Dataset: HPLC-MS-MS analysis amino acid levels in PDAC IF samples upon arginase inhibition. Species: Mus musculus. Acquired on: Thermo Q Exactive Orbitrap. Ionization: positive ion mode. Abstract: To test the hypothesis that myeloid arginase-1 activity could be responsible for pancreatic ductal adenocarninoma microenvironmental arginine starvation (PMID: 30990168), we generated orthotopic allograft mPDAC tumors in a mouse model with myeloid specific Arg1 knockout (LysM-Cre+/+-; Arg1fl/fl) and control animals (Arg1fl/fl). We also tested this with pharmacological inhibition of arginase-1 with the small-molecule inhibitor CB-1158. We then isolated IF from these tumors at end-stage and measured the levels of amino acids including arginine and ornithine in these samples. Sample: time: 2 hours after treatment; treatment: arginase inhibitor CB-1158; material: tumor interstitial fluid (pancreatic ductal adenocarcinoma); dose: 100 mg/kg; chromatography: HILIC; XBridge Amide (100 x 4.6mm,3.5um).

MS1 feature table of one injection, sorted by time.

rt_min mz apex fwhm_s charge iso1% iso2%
4.11 423.2735 1.7e5 7 - - -
4.11 328.2325 1.6e5 8 - - -
4.11 460.7497 1.6e5 6 - - -
4.11 454.3895 1.5e5 7 - - -
4.11 200.2371 1.5e5 7 - - -
4.11 335.2207 1.5e5 8 - - -
4.11 124.0833 1.3e5 7 - - -
4.11 314.2169 1.3e5 42 - - -
4.11 485.1811 1.3e5 11 - - -
4.11 349.1621 1.3e5 16 - - -
4.11 342.2629 1.1e5 6 - - -
4.11 462.2969 1.1e5 6 - - -
4.11 445.7886 1.1e5 6 - - -
4.11 316.2479 9.6e4 6 - - -
4.11 89.0568 8.3e4 7 - - -
4.11 414.3558 8.3e4 6 - - -
4.11 120.1033 5.6e4 32 - - -
4.11 195.1378 5.5e4 10 - - -
4.11 172.0967 3.9e4 14 - - -
4.14 484.2062 8.4e5 7 - - -
4.14 353.2321 3.8e5 9 - - -
4.14 481.2400 3.3e5 9 - - -
4.14 487.5184 2.9e5 6 - - -
4.14 279.6466 2.0e5 7 - - -
4.14 474.7656 1.7e5 6 2 72 -
4.14 288.1601 1.5e5 10 - - -
4.14 402.2685 1.5e5 9 - - -
4.14 358.2428 1.2e5 30 - - -
4.14 302.2145 9.7e4 6 - - -
4.14 317.2113 8.4e4 7 - - -
4.14 296.2348 8.2e4 10 - - -
4.14 240.2318 7.5e4 14 - - -
4.14 379.2479 6.5e4 11 - - -
4.14 157.0971 6.2e4 21 - - -
4.14 244.2633 6.0e4 7 - - -
4.14 223.0520 4.9e4 10 - - -
4.16 60.0446 6.8e5 133 - - -
4.16 459.4875 6.5e5 7 1 28 -
4.16 268.2034 3.6e5 11 - - -
4.16 489.1624 3.2e5 13 - - -
4.16 183.0613 2.6e5 22 - - -
4.16 434.3116 2.0e5 29 - - -
4.16 163.1327 1.7e5 22 - - -
4.16 139.0178 1.6e5 23 - - -
4.16 302.1756 1.5e5 9 - - -
4.16 262.2011 1.5e5 29 - - -
4.16 252.2296 1.1e5 13 - - -
4.16 226.0475 9.9e4 19 - - -
4.16 316.3316 9.4e4 10 - - -
4.16 414.2151 8.5e4 13 - - -
4.16 182.0257 8.2e4 27 - - -
4.16 339.2403 7.7e4 8 - - -
4.16 183.0243 7.5e4 26 - - -
4.16 302.3050 7.5e4 11 - - -
4.16 232.1905 7.2e4 29 - - -
4.16 184.0453 6.9e4 22 - - -
4.16 83.0570 5.1e4 37 - - -
4.16 161.9926 5.0e4 45 - - -
4.18 288.3005 3.5e5 14 1 18 -
4.18 206.0772 3.4e5 19 - - -
4.18 240.0653 3.2e5 17 - - -
4.18 339.0171 2.8e5 14 - - -
4.18 158.0123 2.1e5 19 - - -
4.18 218.0334 1.7e5 19 - - -
4.18 104.1069 1.1e5 13 - - -
4.18 201.0261 8.2e4 16 - - -
4.18 181.0366 8.0e4 17 - - -
4.18 240.0275 6.0e4 19 - - -
4.21 297.9906 2.5e5 17 - - -
4.21 98.9748 1.1e5 16 - - -
4.21 239.9769 1.0e5 26 - - -
4.21 224.0878 8.1e4 16 - - -
4.21 263.0314 6.5e4 11 - - -
4.21 180.0442 5.5e4 13 - - -
4.21 202.9938 5.2e4 23 - - -
4.21 152.0705 4.3e4 42 - - -
4.21 120.0807 3.9e4 114 - - -
4.23 473.2639 4.8e5 20 1 26 -
4.23 196.9521 4.5e5 21 - - -
4.23 185.0211 3.3e5 19 - - -
4.23 211.2730 1.2e5 10 - - -
4.23 296.9272 8.5e4 28 - - -
4.23 323.0397 7.6e4 13 - - -
4.23 150.0582 5.9e4 85 - - -
4.23 254.9608 4.5e4 11 - - -
4.23 145.0970 4.2e4 63 - - -
4.23 333.1877 3.9e4 10 - - -
4.23 446.2367 3.6e4 19 - - -
4.25 199.0010 7.7e5 40 - - -
4.25 294.9289 4.3e5 20 - - -
4.25 199.9989 3.3e5 40 - - -
4.25 200.9964 2.8e5 39 - - -
4.25 218.9817 2.5e5 32 - - -
4.25 245.2334 1.9e5 16 - - -
4.25 129.1385 1.8e5 14 - - -
4.25 376.9316 1.2e5 21 - - -
4.25 225.0718 1.2e5 19 - - -
4.25 215.2228 1.1e5 13 - - -
4.25 198.0103 1.0e5 29 - - -
4.25 354.9407 1.0e5 16 - - -
